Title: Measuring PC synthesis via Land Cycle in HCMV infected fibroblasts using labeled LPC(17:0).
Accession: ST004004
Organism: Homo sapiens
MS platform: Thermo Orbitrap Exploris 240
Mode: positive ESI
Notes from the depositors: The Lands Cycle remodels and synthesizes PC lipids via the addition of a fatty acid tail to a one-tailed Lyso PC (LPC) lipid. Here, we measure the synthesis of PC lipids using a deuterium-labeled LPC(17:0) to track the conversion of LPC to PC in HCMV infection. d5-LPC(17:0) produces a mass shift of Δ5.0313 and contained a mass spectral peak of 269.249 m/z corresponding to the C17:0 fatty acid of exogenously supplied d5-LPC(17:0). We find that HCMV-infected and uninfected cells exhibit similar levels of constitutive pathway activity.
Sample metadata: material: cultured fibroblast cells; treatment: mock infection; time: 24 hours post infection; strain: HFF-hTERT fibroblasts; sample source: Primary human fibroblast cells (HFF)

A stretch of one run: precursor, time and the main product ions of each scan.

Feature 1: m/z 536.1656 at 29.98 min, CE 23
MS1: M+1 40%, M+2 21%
peaks = [(140.148, 29), (209.241, 29), (281.051, 34), (299.061, 100), (354.362, 29), (383.182, 29), (415.039, 36), (429.314, 36), (504.934, 29)]

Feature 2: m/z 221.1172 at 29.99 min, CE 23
peaks = [(77.009, 5), (90.977, 26), (91.065, 5), (97.107, 5), (126.076, 5), (128.013, 5), (137.953, 6), (146.985, 6), (221.117, 100)]

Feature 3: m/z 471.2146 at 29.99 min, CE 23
peaks = [(65.986, 19), (111.032, 21), (341.112, 23), (372.323, 19), (471.215, 100)]

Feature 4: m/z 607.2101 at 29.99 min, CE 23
peaks = [(93.119, 85), (104.106, 100), (243.156, 74), (251.851, 82)]

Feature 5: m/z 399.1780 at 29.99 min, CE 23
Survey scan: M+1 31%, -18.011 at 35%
peaks = [(60.943, 3), (88.978, 3), (111.989, 2), (202.066, 4), (223.838, 3), (271.102, 3), (273.190, 2), (294.251, 3), (320.295, 2), (399.178, 100)]

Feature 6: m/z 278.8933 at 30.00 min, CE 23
peaks = [(80.948, 100), (86.991, 79), (104.127, 76), (154.202, 77), (202.170, 71), (210.041, 82), (234.976, 77), (247.124, 81)]

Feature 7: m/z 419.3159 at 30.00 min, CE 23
peaks = [(82.092, 87), (134.011, 89), (160.046, 93), (163.098, 77), (350.892, 81), (375.809, 100)]

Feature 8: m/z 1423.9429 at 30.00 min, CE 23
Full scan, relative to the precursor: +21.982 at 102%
peaks = [(161.915, 78), (200.049, 92), (479.511, 100), (518.660, 92), (523.374, 89)]
